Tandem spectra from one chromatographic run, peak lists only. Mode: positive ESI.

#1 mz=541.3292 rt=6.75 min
(505.3517,5.01%)
(504.3539,11.80%)
(504.2733,4.38%)
(486.2701,3.73%)
(485.2632,100.00%)
(475.2056,4.73%)
(339.2874,27.95%)
(339.2182,6.54%)
(240.0991,4.33%)
(216.9725,4.96%)
(184.0714,16.03%)
(146.9802,20.92%)
(105.1097,4.19%)
(104.1047,46.95%)

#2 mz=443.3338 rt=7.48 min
(443.3345,100.00%)
(339.2169,6.84%)
(339.1562,5.58%)
(337.2068,12.70%)
(184.0702,26.44%)
(181.0287,7.26%)
(153.0216,6.70%)
(137.1357,5.44%)
(124.9968,8.23%)

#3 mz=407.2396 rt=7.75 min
(407.2369,26.56%)
(264.2661,20.24%)
(263.2473,9.81%)
(262.2545,14.99%)
(214.1371,4.85%)
(186.0762,5.13%)
(185.0730,7.98%)
(184.0719,100.00%)
(153.0534,6.10%)
(125.0014,8.95%)
(112.9874,4.79%)

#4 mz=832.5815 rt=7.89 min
(832.5831,55.91%)
(775.5172,11.09%)
(774.5111,26.78%)
(773.5070,54.44%)
(652.5312,4.39%)
(651.5249,17.75%)
(650.5178,40.55%)
(649.5146,100.00%)
(628.5392,7.66%)
(627.5328,20.79%)
(506.3557,4.68%)
(341.3023,7.57%)
(184.0709,46.14%)
(146.9798,73.49%)

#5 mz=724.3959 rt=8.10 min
(667.4836,21.30%)
(666.4872,49.63%)
(543.4915,23.82%)
(542.4895,67.97%)
(361.2717,12.24%)
(355.0688,7.86%)
(191.0732,20.06%)
(189.0913,12.99%)
(185.0751,16.50%)
(184.0714,100.00%)
(148.0473,9.10%)
(147.0453,56.10%)
(146.9781,28.00%)
(145.0656,9.43%)

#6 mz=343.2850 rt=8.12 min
(265.2702,19.06%)
(264.2659,49.49%)
(185.0742,8.56%)
(184.0727,100.00%)
(124.9998,21.09%)
(98.9818,5.45%)
(86.0937,5.11%)

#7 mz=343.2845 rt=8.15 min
(265.2695,7.67%)
(264.2664,47.14%)
(185.0768,5.36%)
(184.0715,100.00%)
(124.9982,25.76%)
(95.0815,5.08%)
(86.0930,7.52%)
(82.0629,4.11%)

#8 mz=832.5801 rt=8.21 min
(832.5835,64.11%)
(775.5198,21.02%)
(774.5119,24.62%)
(773.5095,59.91%)
(652.5341,7.60%)
(651.5285,26.93%)
(650.5188,44.56%)
(649.5159,100.00%)
(629.5448,7.38%)
(628.5355,7.15%)
(627.5362,17.43%)
(341.3036,10.75%)
(184.0716,54.44%)
(146.9801,84.86%)

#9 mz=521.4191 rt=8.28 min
(501.3872,6.43%)
(371.3010,6.52%)
(264.2626,7.64%)
(251.1242,11.16%)
(241.0638,13.82%)
(223.1298,9.03%)
(223.0607,9.03%)
(195.0616,9.61%)
(185.0743,10.49%)
(184.0720,100.00%)
(167.0664,11.83%)
(149.0606,9.56%)
(124.9974,7.78%)
(104.1040,6.48%)

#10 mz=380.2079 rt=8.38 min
(341.2359,9.16%)
(273.9953,12.04%)
(213.0447,8.29%)
(203.0175,11.17%)
(199.0224,10.44%)
(195.0661,15.78%)
(189.0070,20.53%)
(184.0712,100.00%)
(183.0300,13.71%)
(176.9839,8.23%)
(174.9908,17.40%)
(171.0277,13.24%)
(130.9982,12.11%)
(125.0015,10.83%)

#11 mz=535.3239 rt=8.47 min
(535.3232,100.00%)
(479.2636,11.25%)
(365.1305,3.30%)
(363.1700,4.45%)
(307.1094,5.95%)
(282.2661,6.08%)
(279.1552,3.94%)
(252.0570,3.64%)
(184.0710,5.14%)

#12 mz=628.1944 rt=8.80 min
(371.0961,12.92%)
(359.0235,29.20%)
(357.0674,30.25%)
(356.0705,26.76%)
(355.0671,100.00%)
(303.0149,14.58%)
(300.0636,13.59%)
(299.0623,52.78%)
(286.0106,28.27%)
(285.0104,53.12%)
(226.0352,14.48%)
(225.0387,52.93%)
(224.0651,20.62%)
(223.0616,92.58%)

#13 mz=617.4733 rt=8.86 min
(617.4761,100.00%)
(540.0049,10.56%)
(475.9897,6.70%)
(340.2504,7.29%)
(339.2484,33.45%)
(337.2362,16.24%)
(265.2714,9.75%)
(264.2640,28.52%)
(252.2729,7.82%)
(186.0775,7.23%)
(184.0730,7.23%)
(144.0615,7.02%)
(138.0520,15.70%)
(98.0615,8.58%)

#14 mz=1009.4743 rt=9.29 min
(1009.4745,100.00%)
(657.3670,4.70%)
(405.9050,12.37%)
(280.1437,5.87%)
(235.1027,6.21%)
(221.0656,5.54%)
(206.0580,8.00%)
(191.0697,11.87%)
(189.0902,4.76%)
(184.0708,10.46%)
(148.0504,4.76%)
(147.0454,21.72%)
(145.0663,10.86%)
(133.0828,11.08%)

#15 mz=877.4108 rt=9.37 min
(877.4155,19.34%)
(359.0303,3.21%)
(268.0032,3.51%)
(195.0497,6.25%)
(191.0755,10.86%)
(185.0756,4.07%)
(184.0714,100.00%)
(177.1099,7.65%)
(147.0467,25.85%)
(145.0666,4.10%)
(133.0831,4.35%)

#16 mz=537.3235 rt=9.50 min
(499.2728,8.87%)
(421.2270,17.09%)
(366.1715,17.82%)
(365.1647,73.05%)
(363.1775,6.93%)
(310.1055,31.05%)
(309.1032,100.00%)
(299.3114,6.52%)
(283.2780,11.52%)
(282.2744,37.67%)
(281.2955,5.57%)
(271.0494,7.19%)
(254.0483,15.88%)
(253.0424,82.57%)

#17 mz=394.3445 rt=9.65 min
(394.3445,100.00%)
(323.2610,5.75%)
(322.2455,5.79%)
(264.2653,14.23%)
(263.2524,3.59%)
(236.2357,11.91%)
(184.0701,65.92%)
(184.0436,3.84%)
(149.0239,6.49%)
(135.0936,7.67%)
(134.0924,15.71%)
(124.9982,5.30%)
(117.0546,3.18%)

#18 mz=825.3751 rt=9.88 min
(825.3823,10.99%)
(349.1840,3.09%)
(305.9810,4.41%)
(299.0623,3.25%)
(297.0739,3.01%)
(249.0761,4.07%)
(235.1015,3.14%)
(191.0747,5.07%)
(185.0770,9.40%)
(184.0722,100.00%)
(177.1072,3.25%)
(147.0466,14.82%)
(145.0686,6.79%)
(144.0781,3.35%)

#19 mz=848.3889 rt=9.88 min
(848.3837,22.01%)
(613.3342,5.52%)
(341.0023,4.78%)
(307.1507,4.78%)
(239.0889,6.14%)
(225.0388,4.38%)
(221.0898,4.61%)
(191.0628,5.35%)
(184.0713,100.00%)
(177.1120,6.43%)
(147.0446,18.09%)
(89.0548,5.86%)

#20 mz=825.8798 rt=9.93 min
(825.8846,14.64%)
(305.9841,3.80%)
(221.0833,3.59%)
(191.0718,4.07%)
(189.0911,3.52%)
(185.0728,12.35%)
(184.0723,100.00%)
(167.0597,3.08%)
(147.0468,15.11%)
(146.9792,4.72%)
(133.0837,5.51%)

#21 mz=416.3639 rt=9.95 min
(416.3608,12.76%)
(205.1222,12.87%)
(191.1045,31.15%)
(177.0916,14.43%)
(163.0732,4.52%)
(152.0778,21.06%)
(151.0733,100.00%)
(150.0658,30.74%)
(136.0831,3.94%)
(135.0780,4.33%)
(124.0870,3.16%)
(93.0330,3.12%)

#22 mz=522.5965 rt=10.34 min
(522.5950,100.00%)
(270.3238,4.12%)

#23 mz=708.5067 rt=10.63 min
(664.4496,17.92%)
(663.4523,40.23%)
(609.3878,8.55%)
(609.3428,4.81%)
(608.3974,27.59%)
(607.3892,86.33%)
(553.3337,7.78%)
(552.3333,36.62%)
(551.3230,77.49%)
(497.2788,6.50%)
(496.2611,24.83%)
(495.2638,100.00%)
(439.2010,18.23%)
(184.0739,4.35%)

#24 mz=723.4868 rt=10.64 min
(686.4405,20.23%)
(685.4332,100.00%)
(664.4519,9.23%)
(663.4510,20.54%)
(663.3871,3.55%)
(608.3967,16.15%)
(607.3890,38.33%)
(553.3331,3.49%)
(552.3334,16.16%)
(551.3274,46.85%)
(497.2687,3.20%)
(496.2627,14.26%)
(495.2616,46.09%)
(439.2008,9.75%)

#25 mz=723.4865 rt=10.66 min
(686.4338,20.02%)
(685.4366,100.00%)
(665.4673,4.63%)
(664.4534,12.48%)
(663.4499,28.10%)
(609.4042,5.25%)
(608.3952,18.35%)
(607.3906,45.87%)
(552.3293,17.48%)
(551.3275,67.97%)
(497.2716,7.03%)
(496.2692,20.81%)
(495.2644,74.02%)
(439.2017,12.85%)

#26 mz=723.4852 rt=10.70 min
(686.4388,20.28%)
(685.4330,100.00%)
(664.4666,5.59%)
(663.4495,16.03%)
(609.3969,3.23%)
(608.3928,17.98%)
(607.3903,35.52%)
(552.3271,17.40%)
(551.3280,49.90%)
(497.2720,3.38%)
(496.2657,17.33%)
(495.2614,56.79%)
(440.2098,3.64%)
(439.1956,9.30%)

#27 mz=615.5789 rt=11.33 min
(615.5792,100.00%)
(560.5149,3.97%)
(559.5152,4.57%)

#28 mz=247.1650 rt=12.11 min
(165.1119,8.37%)
(149.0898,4.31%)
(148.0851,41.41%)
(125.0856,9.55%)
(124.0848,100.00%)
(107.0586,14.22%)

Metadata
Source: Homo sapiens
Mass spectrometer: maXis
Material: plasma
Dataset: S aureus infection biomarkers
MassIVE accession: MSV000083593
